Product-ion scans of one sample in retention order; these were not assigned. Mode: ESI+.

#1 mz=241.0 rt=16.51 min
100.9 | 9
115.9 | 12
121.1 | 10
123.1 | 8
126.5 | 11
135.0 | 10
135.0 | 23
135.9 | 9
136.0 | 11
137.1 | 10
148.0 | 10
150.9 | 8
152.9 | 9
153.0 | 17
153.9 | 10
161.0 | 9
161.1 | 11
163.0 | 100
163.1 | 10
163.6 | 12
164.0 | 8
164.0 | 19
165.0 | 13
167.0 | 10
172.1 | 10
174.1 | 10
180.0 | 9
180.9 | 9
181.0 | 68
183.0 | 15
197.0 | 9
199.0 | 20
201.0 | 10
201.9 | 10
207.1 | 9
219.9 | 10

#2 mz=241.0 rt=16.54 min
70.4 | 7
95.1 | 6
100.9 | 6
112.1 | 6
117.0 | 15
129.1 | 8
131.0 | 8
135.0 | 6
136.0 | 6
147.0 | 7
147.0 | 7
148.0 | 6
149.0 | 6
149.1 | 6
151.0 | 6
153.0 | 6
154.9 | 5
156.0 | 7
156.9 | 6
162.9 | 7
163.0 | 100
169.0 | 6
169.0 | 8
169.9 | 6
173.1 | 8
178.9 | 8
179.0 | 5
181.0 | 42
181.5 | 6
183.0 | 5
185.0 | 8
185.9 | 6
187.1 | 6
188.1 | 7
198.9 | 8
210.9 | 5

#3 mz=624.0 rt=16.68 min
394.0 | 3
476.0 | 3
478.0 | 6
540.0 | 11
558.0 | 5
622.0 | 100
624.0 | 4

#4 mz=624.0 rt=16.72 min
332.0 | 3
394.0 | 4
414.0 | 3
416.0 | 3
456.0 | 3
476.0 | 4
478.0 | 5
540.0 | 15
541.0 | 3
558.0 | 7
622.0 | 100

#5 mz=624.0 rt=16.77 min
456.0 | 3
476.0 | 5
478.0 | 5
540.0 | 12
558.0 | 4
622.0 | 100
624.0 | 3

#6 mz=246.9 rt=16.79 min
101.3 | 10
105.0 | 10
108.4 | 11
109.3 | 11
117.0 | 11
123.0 | 18
126.0 | 10
135.0 | 10
140.0 | 10
153.9 | 70
154.1 | 12
155.9 | 49
159.0 | 16
162.0 | 12
163.0 | 12
164.9 | 10
166.9 | 22
167.0 | 10
167.0 | 10
167.9 | 20
168.9 | 100
169.9 | 13
170.9 | 24
171.9 | 32
172.1 | 12
173.9 | 12
176.0 | 10
177.9 | 10
179.0 | 10
186.0 | 12
186.9 | 85
187.0 | 13
187.9 | 10
188.9 | 30
189.9 | 25
226.9 | 11

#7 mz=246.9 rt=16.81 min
51.8 | 9
90.9 | 9
105.0 | 9
132.0 | 9
136.4 | 9
142.2 | 9
143.0 | 18
145.8 | 9
146.0 | 9
151.0 | 10
151.9 | 14
153.0 | 9
153.9 | 100
154.9 | 9
155.9 | 30
155.9 | 12
156.0 | 9
159.0 | 18
165.0 | 9
165.1 | 10
167.0 | 10
168.9 | 88
169.0 | 9
169.0 | 15
170.9 | 44
171.9 | 36
173.9 | 28
181.0 | 10
181.9 | 9
185.0 | 10
186.9 | 72
187.9 | 12
188.9 | 21
189.9 | 13
199.0 | 9
230.9 | 10

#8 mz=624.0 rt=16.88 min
394.0 | 4
414.0 | 3
456.0 | 3
476.0 | 3
478.0 | 6
540.0 | 13
558.0 | 6
622.0 | 100

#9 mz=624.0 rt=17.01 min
476.0 | 4
478.0 | 7
540.0 | 13
558.0 | 6
622.0 | 100
624.0 | 3

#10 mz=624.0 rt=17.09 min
394.0 | 4
414.0 | 4
456.0 | 4
476.0 | 5
478.0 | 7
540.0 | 15
558.0 | 5
622.0 | 100
624.0 | 3

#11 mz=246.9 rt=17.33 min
82.2 | 9
90.4 | 9
90.9 | 15
92.9 | 10
99.0 | 9
117.9 | 11
126.0 | 10
127.9 | 10
135.0 | 11
139.0 | 15
143.0 | 19
146.0 | 11
152.0 | 11
152.9 | 9
153.9 | 100
154.5 | 10
154.9 | 9
155.9 | 19
157.0 | 12
159.0 | 12
163.0 | 12
166.9 | 17
168.9 | 45
169.0 | 9
170.9 | 33
171.9 | 28
173.1 | 10
173.9 | 9
175.0 | 11
186.0 | 9
186.9 | 49
187.0 | 9
188.9 | 9
189.0 | 10
189.9 | 9
193.5 | 10

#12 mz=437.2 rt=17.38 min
78.6 | 6
102.9 | 5
110.1 | 6
137.9 | 6
151.0 | 5
152.9 | 14
163.0 | 7
171.0 | 6
172.1 | 6
173.1 | 5
181.0 | 6
188.0 | 5
193.2 | 7
222.9 | 7
224.9 | 5
239.4 | 6
262.1 | 5
269.9 | 5
271.0 | 5
282.5 | 5
316.5 | 5
317.1 | 6
324.5 | 6
326.0 | 6
326.5 | 5
337.7 | 6
338.9 | 5
356.5 | 5
358.5 | 5
368.5 | 5
378.5 | 5
391.1 | 5
396.0 | 5
420.2 | 6
437.2 | 100
437.3 | 7

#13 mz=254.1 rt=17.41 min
51.6 | 8
55.9 | 10
58.8 | 11
62.8 | 11
94.4 | 8
101.9 | 9
102.9 | 16
108.5 | 11
117.3 | 8
119.9 | 8
129.1 | 10
131.0 | 8
132.9 | 10
133.0 | 10
134.0 | 10
134.9 | 8
135.0 | 100
141.0 | 8
144.9 | 11
149.1 | 8
150.9 | 11
153.0 | 15
159.9 | 8
163.0 | 9
172.1 | 22
176.9 | 15
177.0 | 8
178.1 | 8
178.9 | 10
178.9 | 13
186.0 | 9
187.9 | 9
197.0 | 14
198.9 | 8
213.0 | 12
217.1 | 8

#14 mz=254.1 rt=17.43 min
45.7 | 6
98.6 | 8
98.8 | 7
100.1 | 7
102.9 | 6
104.9 | 6
116.1 | 6
126.9 | 7
133.0 | 18
134.0 | 6
135.0 | 100
135.0 | 6
137.9 | 7
138.0 | 7
139.0 | 6
151.0 | 8
153.0 | 18
156.1 | 7
158.0 | 9
158.7 | 6
160.0 | 7
160.9 | 8
161.9 | 9
172.1 | 15
174.9 | 6
176.9 | 10
176.9 | 6
178.9 | 6
178.9 | 16
184.1 | 6
185.9 | 6
194.9 | 7
196.9 | 17
197.0 | 10
201.2 | 6
226.9 | 6

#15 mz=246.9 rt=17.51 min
46.3 | 10
98.8 | 10
99.6 | 10
107.2 | 10
125.0 | 13
128.5 | 9
130.1 | 9
133.0 | 9
137.9 | 10
137.9 | 9
141.0 | 10
143.0 | 10
143.0 | 10
144.1 | 9
146.0 | 10
146.9 | 10
152.3 | 10
153.7 | 9
153.9 | 100
154.1 | 16
154.4 | 12
155.9 | 17
159.0 | 10
159.0 | 15
168.9 | 56
169.9 | 14
170.9 | 12
171.9 | 28
184.9 | 9
185.9 | 10
186.5 | 10
186.9 | 49
188.9 | 16
189.9 | 11
211.0 | 10
230.2 | 10

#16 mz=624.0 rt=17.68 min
394.0 | 3
414.0 | 3
456.0 | 3
476.0 | 5
478.0 | 4
540.0 | 19
541.0 | 3
558.0 | 4
622.0 | 100

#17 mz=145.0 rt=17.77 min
49.0 | 9
51.3 | 7
52.0 | 10
53.4 | 9
59.3 | 7
61.5 | 7
67.2 | 9
69.9 | 6
73.6 | 7
95.1 | 6
100.9 | 6
101.9 | 10
104.0 | 76
105.0 | 8
106.0 | 22
107.0 | 7
114.9 | 9
116.0 | 7
116.9 | 9
117.5 | 10
122.0 | 100
122.0 | 12
123.0 | 11
123.4 | 9
124.0 | 64
131.0 | 7
132.0 | 27
133.0 | 7
134.0 | 29
134.9 | 13
136.9 | 8

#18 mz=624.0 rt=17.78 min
394.0 | 5
476.0 | 4
478.0 | 7
540.0 | 11
558.0 | 3
622.0 | 100

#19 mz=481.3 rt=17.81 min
100.1 | 9
122.4 | 10
124.0 | 8
129.0 | 13
130.1 | 8
132.1 | 10
139.1 | 10
140.1 | 10
153.9 | 8
158.1 | 8
180.0 | 10
183.0 | 10
185.0 | 10
197.0 | 8
215.0 | 10
218.2 | 9
238.9 | 10
253.9 | 12
255.0 | 11
263.0 | 11
281.0 | 9
284.9 | 9
301.2 | 8
318.4 | 11
341.2 | 11
342.1 | 10
356.9 | 9
359.2 | 8
359.4 | 11
368.1 | 10
373.8 | 8
402.1 | 9
406.1 | 10
415.8 | 8
421.2 | 9
481.3 | 100

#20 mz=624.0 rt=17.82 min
394.0 | 3
456.0 | 4
476.0 | 4
478.0 | 6
540.0 | 14
558.0 | 5
622.0 | 100
624.0 | 3

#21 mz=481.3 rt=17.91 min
53.9 | 8
153.1 | 9
161.0 | 9
163.0 | 11
166.0 | 10
169.4 | 12
172.1 | 8
175.9 | 10
187.9 | 8
199.0 | 8
221.0 | 8
245.9 | 10
251.2 | 13
256.9 | 8
265.2 | 9
280.5 | 9
282.9 | 8
284.0 | 9
285.1 | 14
289.0 | 8
291.9 | 8
311.1 | 9
322.8 | 8
325.2 | 8
325.2 | 9
333.0 | 8
351.2 | 9
352.0 | 12
359.3 | 13
362.1 | 8
365.5 | 10
373.6 | 9
383.9 | 13
447.8 | 8
479.2 | 8
481.3 | 100

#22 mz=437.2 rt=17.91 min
56.3 | 6
130.1 | 7
132.0 | 6
137.9 | 7
152.9 | 14
153.9 | 7
154.9 | 10
158.1 | 7
162.6 | 7
163.0 | 11
166.1 | 8
170.1 | 6
199.0 | 7
225.0 | 6
237.0 | 7
241.0 | 7
252.9 | 6
278.5 | 7
298.9 | 7
316.5 | 9
317.2 | 7
325.0 | 6
327.5 | 7
328.5 | 8
332.0 | 6
332.9 | 7
354.0 | 8
356.5 | 7
365.5 | 6
369.5 | 7
372.1 | 6
377.0 | 6
378.2 | 6
379.2 | 6
437.2 | 100
437.4 | 7

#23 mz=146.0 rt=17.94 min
52.6 | 7
64.1 | 6
64.9 | 7
70.2 | 9
87.9 | 7
89.4 | 9
91.4 | 5
93.2 | 6
100.4 | 7
100.9 | 6
104.0 | 62
104.0 | 6
104.8 | 7
106.0 | 32
107.0 | 8
107.5 | 7
108.5 | 8
110.4 | 7
116.0 | 7
116.5 | 9
116.9 | 4
117.5 | 6
118.9 | 8
120.3 | 8
122.0 | 100
123.0 | 6
124.0 | 58
125.0 | 7
131.0 | 9
132.0 | 44
133.9 | 9
134.0 | 29
134.9 | 6
135.0 | 7

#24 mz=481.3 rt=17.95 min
91.0 | 9
151.0 | 10
152.9 | 11
154.0 | 10
157.0 | 9
158.1 | 11
170.1 | 10
177.0 | 8
179.0 | 8
190.9 | 9
193.0 | 9
203.0 | 8
209.0 | 8
219.9 | 10
237.1 | 8
249.0 | 10
254.1 | 9
267.9 | 11
282.8 | 10
284.0 | 9
297.9 | 11
303.1 | 9
304.9 | 10
306.8 | 9
307.0 | 11
341.0 | 8
358.6 | 8
359.2 | 16
359.3 | 9
366.9 | 9
366.9 | 8
403.2 | 9
404.1 | 8
438.3 | 8
481.3 | 100
481.3 | 27

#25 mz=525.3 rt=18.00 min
105.2 | 11
126.0 | 10
154.9 | 16
165.6 | 11
171.0 | 13
172.1 | 10
177.9 | 13
207.1 | 11
216.9 | 11
239.1 | 14
240.0 | 11
251.0 | 10
254.0 | 13
260.9 | 13
276.0 | 11
286.9 | 12
288.0 | 10
299.2 | 12
301.2 | 12
303.2 | 10
325.0 | 11
325.1 | 12
335.5 | 10
342.0 | 12
350.9 | 12
359.1 | 11
374.1 | 11
375.9 | 13
380.0 | 11
391.1 | 15
442.6 | 14
452.1 | 10
493.0 | 10
523.3 | 11
525.1 | 11
525.3 | 100

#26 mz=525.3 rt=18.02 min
50.5 | 8
60.0 | 9
130.1 | 8
152.2 | 8
154.9 | 10
164.0 | 9
171.0 | 9
172.1 | 9
204.0 | 10
213.1 | 9
228.9 | 12
229.1 | 8
232.9 | 10
233.1 | 9
236.1 | 8
249.0 | 9
259.1 | 11
279.0 | 9
295.1 | 8
306.0 | 10
306.2 | 8
309.0 | 8
310.8 | 9
311.2 | 9
313.1 | 10
319.5 | 9
331.2 | 9
341.2 | 14
371.4 | 8
386.5 | 10
405.9 | 10
445.1 | 8
452.7 | 9
470.0 | 8
501.9 | 9
525.3 | 100

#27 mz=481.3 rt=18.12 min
74.4 | 8
114.9 | 8
130.1 | 12
135.0 | 8
135.3 | 7
150.0 | 7
152.7 | 9
168.0 | 9
170.1 | 7
170.9 | 7
172.1 | 9
191.1 | 7
193.9 | 8
195.6 | 8
197.1 | 9
245.0 | 8
257.2 | 8
261.1 | 8
263.2 | 10
263.5 | 8
275.0 | 11
279.8 | 8
297.1 | 8
297.7 | 8
305.0 | 9
313.1 | 11
323.6 | 8
325.8 | 9
326.9 | 9
332.9 | 7
335.2 | 10
357.8 | 9
369.0 | 11
420.2 | 8
481.3 | 100
481.3 | 8

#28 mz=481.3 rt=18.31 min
83.6 | 6
101.1 | 10
155.1 | 8
163.0 | 6
164.9 | 7
165.6 | 6
167.1 | 9
172.1 | 21
188.2 | 6
190.7 | 6
199.1 | 6
203.0 | 7
214.0 | 6
236.1 | 7
255.1 | 6
276.9 | 7
277.1 | 6
277.2 | 7
283.2 | 6
286.2 | 7
287.2 | 7
290.9 | 7
302.7 | 6
323.2 | 6
325.2 | 6
343.2 | 6
363.3 | 7
373.2 | 6
379.1 | 6
381.2 | 7
421.3 | 6
430.3 | 9
478.3 | 7
479.3 | 6
481.3 | 100
481.3 | 10

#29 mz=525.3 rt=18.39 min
94.3 | 8
117.6 | 9
135.0 | 7
158.1 | 7
172.1 | 12
184.9 | 6
195.1 | 6
218.1 | 7
226.1 | 6
234.0 | 7
242.1 | 6
243.2 | 9
249.2 | 8
287.2 | 6
291.2 | 12
291.9 | 6
300.3 | 7
301.1 | 6
305.1 | 7
305.2 | 6
318.1 | 9
319.2 | 7
323.2 | 7
331.2 | 6
350.0 | 6
354.2 | 6
362.2 | 7
389.1 | 6
409.1 | 6
411.2 | 6
520.0 | 6
522.6 | 6
523.0 | 9
523.2 | 10
525.1 | 7
525.3 | 100

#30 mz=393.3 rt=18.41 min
46.8 | 20
69.3 | 11
88.9 | 17
130.0 | 12
134.1 | 12
136.8 | 16
140.0 | 14
145.0 | 13
149.0 | 12
160.9 | 14
165.9 | 16
167.1 | 17
168.1 | 12
172.1 | 23
173.0 | 12
183.1 | 15
187.9 | 12
191.2 | 20
208.2 | 13
229.2 | 14
233.1 | 12
236.1 | 12
243.9 | 15
253.9 | 12
257.0 | 11
270.9 | 12
281.2 | 12
284.3 | 12
306.4 | 12
333.2 | 12
335.2 | 12
347.2 | 15
356.2 | 12
391.4 | 13
393.2 | 100
393.3 | 29

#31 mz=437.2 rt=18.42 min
108.0 | 5
119.0 | 6
126.1 | 7
126.9 | 6
133.1 | 6
141.1 | 7
151.2 | 6
152.9 | 6
156.9 | 6
161.0 | 6
164.9 | 8
177.1 | 6
181.0 | 6
192.1 | 7
199.5 | 6
201.0 | 5
212.1 | 7
226.2 | 7
239.1 | 6
241.1 | 5
249.0 | 7
265.2 | 6
270.2 | 7
281.1 | 6
286.0 | 8
297.2 | 6
301.1 | 6
349.2 | 5
379.2 | 6
387.1 | 6
395.1 | 5
399.2 | 6
435.3 | 6
437.2 | 17
437.2 | 100
437.3 | 9

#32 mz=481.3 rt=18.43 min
52.1 | 7
107.1 | 8
108.7 | 7
135.1 | 9
172.1 | 22
179.2 | 7
182.0 | 8
185.2 | 8
197.0 | 6
200.0 | 8
209.1 | 9
242.1 | 8
254.1 | 7
256.1 | 9
259.1 | 9
270.8 | 9
277.0 | 7
277.2 | 7
287.1 | 7
291.2 | 7
293.2 | 7
309.0 | 6
310.2 | 6
324.9 | 6
328.1 | 7
351.1 | 7
372.2 | 7
385.2 | 7
433.3 | 7
440.0 | 7
445.1 | 8
447.2 | 11
479.2 | 7
479.4 | 9
481.1 | 9
481.3 | 100

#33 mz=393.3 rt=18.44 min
131.1 | 10
147.1 | 13
148.0 | 12
153.1 | 12
158.9 | 12
161.0 | 10
172.1 | 10
175.0 | 12
175.1 | 11
179.1 | 19
181.1 | 12
185.0 | 11
191.0 | 12
203.1 | 13
218.1 | 11
218.2 | 11
231.1 | 10
240.1 | 11
252.9 | 11
269.2 | 10
275.2 | 11
291.1 | 11
296.3 | 12
303.2 | 11
313.2 | 11
327.2 | 11
335.2 | 10
345.3 | 15
348.2 | 11
353.2 | 10
360.1 | 11
391.2 | 15
393.1 | 12
393.2 | 100
393.3 | 12
393.3 | 15

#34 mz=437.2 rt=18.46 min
92.9 | 8
129.0 | 6
133.0 | 6
142.0 | 6
158.1 | 7
164.9 | 8
167.1 | 9
168.0 | 7
174.1 | 10
181.0 | 8
181.1 | 8
208.1 | 10
212.1 | 7
213.1 | 6
219.1 | 6
226.7 | 7
229.6 | 6
231.2 | 9
237.0 | 8
243.9 | 9
250.1 | 6
270.1 | 8
303.2 | 6
305.2 | 8
309.0 | 8
313.1 | 7
315.2 | 9
341.1 | 7
347.0 | 6
359.2 | 7
361.3 | 7
379.3 | 7
389.2 | 8
423.2 | 8
437.1 | 6
437.2 | 100

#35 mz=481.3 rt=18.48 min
77.5 | 8
109.5 | 8
121.2 | 7
140.1 | 10
144.1 | 9
146.1 | 9
197.1 | 7
198.1 | 7
202.0 | 8
214.1 | 8
243.1 | 10
243.8 | 8
253.1 | 7
254.1 | 10
257.7 | 8
260.2 | 9
268.1 | 9
277.2 | 7
284.1 | 7
320.1 | 8
338.7 | 9
344.2 | 8
348.1 | 7
355.1 | 7
361.1 | 7
367.2 | 7
381.0 | 8
407.8 | 7
419.2 | 7
453.9 | 7
461.4 | 7
464.4 | 9
464.5 | 7
479.2 | 9
481.3 | 100
481.3 | 16

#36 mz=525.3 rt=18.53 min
60.2 | 7
95.1 | 8
145.0 | 9
163.0 | 8
170.1 | 7
171.0 | 9
174.4 | 7
182.9 | 11
184.9 | 9
185.0 | 9
186.1 | 7
191.2 | 7
198.2 | 8
202.9 | 7
209.2 | 7
226.7 | 8
232.9 | 7
243.1 | 8
252.9 | 8
259.1 | 8
264.7 | 8
285.1 | 7
301.2 | 14
316.8 | 7
345.2 | 7
379.1 | 7
409.3 | 9
417.2 | 8
440.1 | 7
470.2 | 7
496.8 | 7
522.6 | 29
523.3 | 10
523.5 | 7
523.6 | 11
525.3 | 100

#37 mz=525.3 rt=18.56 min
91.1 | 7
105.1 | 9
109.1 | 9
111.1 | 7
121.1 | 8
145.9 | 8
166.2 | 7
167.1 | 8
187.0 | 6
196.2 | 7
205.0 | 8
211.8 | 8
232.9 | 8
240.1 | 7
244.8 | 9
249.1 | 24
254.1 | 8
265.3 | 6
270.2 | 12
279.8 | 7
301.1 | 11
327.7 | 7
329.3 | 8
332.2 | 8
370.0 | 7
407.0 | 6
407.2 | 6
433.4 | 6
435.4 | 6
468.9 | 8
485.9 | 6
522.5 | 8
522.6 | 26
523.6 | 11
525.3 | 100
525.4 | 9

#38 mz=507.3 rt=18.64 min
121.0 | 8
126.1 | 7
137.1 | 7
145.0 | 7
147.1 | 7
149.0 | 7
155.1 | 9
170.1 | 7
172.1 | 7
173.0 | 7
184.9 | 10
186.1 | 9
186.1 | 9
200.4 | 8
200.9 | 8
212.0 | 8
215.0 | 9
242.0 | 8
268.1 | 8
287.1 | 9
287.2 | 9
296.3 | 7
301.1 | 7
302.1 | 7
337.1 | 10
355.1 | 10
391.2 | 7
399.1 | 8
401.2 | 7
419.1 | 8
426.4 | 7
463.4 | 7
493.6 | 8
504.4 | 7
507.3 | 100
507.4 | 15

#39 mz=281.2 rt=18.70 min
64.4 | 8
93.1 | 9
99.1 | 7
101.0 | 8
105.1 | 7
107.1 | 6
108.1 | 8
111.4 | 6
116.0 | 9
119.1 | 6
121.0 | 8
128.0 | 8
135.1 | 7
135.1 | 10
146.1 | 9
149.0 | 100
150.0 | 28
151.0 | 8
153.0 | 8
155.1 | 9
157.1 | 7
163.0 | 6
163.2 | 6
191.9 | 6
197.0 | 6
200.9 | 6
211.1 | 6
214.0 | 6
218.9 | 6
224.1 | 8
242.3 | 6
247.2 | 6
263.2 | 6
263.3 | 8
281.2 | 6
281.3 | 7

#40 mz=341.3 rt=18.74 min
92.1 | 11
95.1 | 9
101.1 | 12
105.9 | 10
119.1 | 9
121.1 | 11
123.1 | 9
126.1 | 9
128.1 | 10
135.1 | 11
135.1 | 8
162.1 | 11
163.1 | 8
172.2 | 8
175.1 | 8
184.9 | 9
186.1 | 8
202.2 | 9
216.2 | 10
231.1 | 9
235.2 | 8
237.2 | 8
239.0 | 11
243.0 | 9
264.2 | 9
266.2 | 8
268.2 | 9
269.2 | 8
278.2 | 12
284.1 | 10
284.2 | 11
295.3 | 11
322.2 | 8
341.2 | 11
341.3 | 100
341.4 | 17

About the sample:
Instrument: maXis
Run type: blank
Dataset: Cave Bacteria Metabolic Profiling
Keywords: Cave Bacteria
Accession: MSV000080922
